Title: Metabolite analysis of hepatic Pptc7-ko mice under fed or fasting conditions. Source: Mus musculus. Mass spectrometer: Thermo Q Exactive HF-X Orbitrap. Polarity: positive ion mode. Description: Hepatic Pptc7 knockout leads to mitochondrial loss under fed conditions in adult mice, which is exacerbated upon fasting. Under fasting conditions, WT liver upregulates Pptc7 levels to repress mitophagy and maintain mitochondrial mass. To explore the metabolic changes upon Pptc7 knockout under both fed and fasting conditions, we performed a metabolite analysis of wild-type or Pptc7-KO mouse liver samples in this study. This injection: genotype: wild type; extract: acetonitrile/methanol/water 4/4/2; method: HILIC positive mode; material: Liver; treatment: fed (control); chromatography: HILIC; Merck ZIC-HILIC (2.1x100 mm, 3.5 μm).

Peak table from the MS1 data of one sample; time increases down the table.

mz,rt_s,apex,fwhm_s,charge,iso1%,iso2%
265.1758,695,9.1e5,13,1,10,-
313.0292,695,8.0e5,4,-,-,-
273.0368,695,7.8e5,4,-,-,-
292.1389,695,4.4e5,6,-,-,-
140.9947,695,3.9e5,4,-,-,-
276.4411,695,3.2e5,4,-,-,-
130.0864,695,3.1e5,6,-,-,-
275.8441,695,3.1e5,3,-,-,-
335.0113,695,3.0e5,3,-,-,-
220.1179,695,5.7e5,4,-,-,-
112.0509,696,1.0e6,4,-,-,-
320.1702,696,1.0e6,4,1,15,-
142.0864,696,2.8e5,4,-,-,-
212.0430,697,2.0e6,4,-,-,-
120.0658,697,1.7e6,3,-,-,-
130.0500,697,1.2e6,4,-,-,-
247.0938,697,1.1e6,5,1,15,-
424.1019,697,8.3e5,4,1,16,-
727.1232,697,7.9e5,3,1,22,-
346.0409,697,6.0e5,4,-,-,-
229.1184,697,5.7e5,4,-,-,-
687.1171,697,3.7e5,2,-,-,-
157.0971,697,3.7e5,4,-,-,-
460.2692,697,3.0e5,18,-,-,-
164.0918,697,2.9e5,4,-,-,-
484.9761,697,2.8e5,8,-,-,-
247.1286,697,2.5e5,3,-,-,-
386.0471,697,2.6e6,4,1,13,-
114.0665,697,2.4e6,20,1,5,-
152.0566,697,1.8e6,4,-,-,-
132.0769,697,1.4e6,21,-,-,-
214.1073,697,1.3e6,4,-,-,-
340.1601,697,4.7e5,5,-,-,-
190.1437,698,1.1e6,11,-,-,-
915.1942,698,7.6e5,4,1,38,-
201.1233,698,6.2e5,6,-,-,-
442.0424,698,3.5e5,3,-,-,-
98.9840,698,3.2e5,3,-,-,-
124.9994,698,1.4e6,3,-,-,-
621.1682,698,7.4e5,4,-,-,-
299.1210,698,5.8e5,4,-,-,-
643.1495,698,5.1e5,4,-,-,-
326.1237,698,3.5e5,7,-,-,-
184.0732,699,2.4e6,6,-,-,-
318.0761,699,6.2e5,6,-,-,-
98.9845,699,4.2e5,4,-,-,-
234.0529,699,3.9e5,3,-,-,-
289.1136,699,3.7e5,7,-,-,-
298.1405,699,2.9e5,7,-,-,-
318.3002,699,2.8e5,18,-,-,-
362.0833,700,5.7e5,5,-,-,-
258.3859,700,5.4e5,5,-,-,-
566.2302,700,2.8e5,6,-,-,-
257.8388,700,3.2e6,5,-,-,-
296.0660,700,2.6e6,5,1,12,-
257.0985,700,1.3e6,4,-,-,-
555.1976,700,1.1e6,6,1,28,-
257.8473,700,8.6e5,4,-,-,-
772.3143,700,7.5e5,2,-,-,-
593.1904,700,7.1e5,4,-,-,-
86.0969,700,7.0e5,4,-,-,-
266.1059,700,6.5e5,6,-,-,-
635.1716,700,6.0e5,4,-,-,-
400.0512,700,5.9e5,6,-,-,-
260.2380,700,4.2e5,4,-,-,-
362.0953,700,3.0e5,4,-,-,-
278.1029,700,3.0e5,6,-,-,-
378.0688,700,2.9e5,4,-,-,-
166.0263,700,2.4e5,7,-,-,-
794.2968,701,8.1e5,3,-,-,-
243.0265,701,7.1e5,4,-,-,-
221.0179,701,7.1e5,6,-,-,-
256.0081,701,4.5e5,5,-,-,-
657.1539,701,3.5e5,4,-,-,-
240.0992,701,3.0e5,6,-,-,-
218.9843,701,2.4e5,11,-,-,-
369.2132,702,5.0e5,16,1,18,-
414.0646,703,1.1e6,8,1,14,-
374.1446,703,5.6e5,3,-,-,-
380.1551,703,3.4e5,9,-,-,-
344.1468,703,1.9e6,5,1,12,-
229.1547,703,1.7e6,8,1,13,-
354.1392,703,7.1e5,5,-,-,-
708.5117,703,5.1e5,8,-,-,-
83.0610,704,3.1e6,21,-,-,-
144.9822,704,1.0e6,8,-,-,-
111.0556,704,9.8e5,3,-,-,-
116.0709,704,6.2e5,13,-,-,-
101.0714,704,5.9e5,4,-,-,-
159.1128,704,2.9e5,5,-,-,-
96.0449,704,2.4e5,11,-,-,-
147.0764,705,3.3e6,9,1,6,2
130.0500,705,1.5e6,9,1,6,-
142.9481,705,1.1e6,7,-,-,-
142.0863,705,7.5e5,5,-,-,-
191.0662,705,6.2e5,4,-,-,-
146.0189,705,5.5e5,9,-,-,-
183.9746,705,4.5e5,7,-,-,-
146.9804,705,4.3e5,7,-,-,-
69.0454,705,3.3e5,12,-,-,-
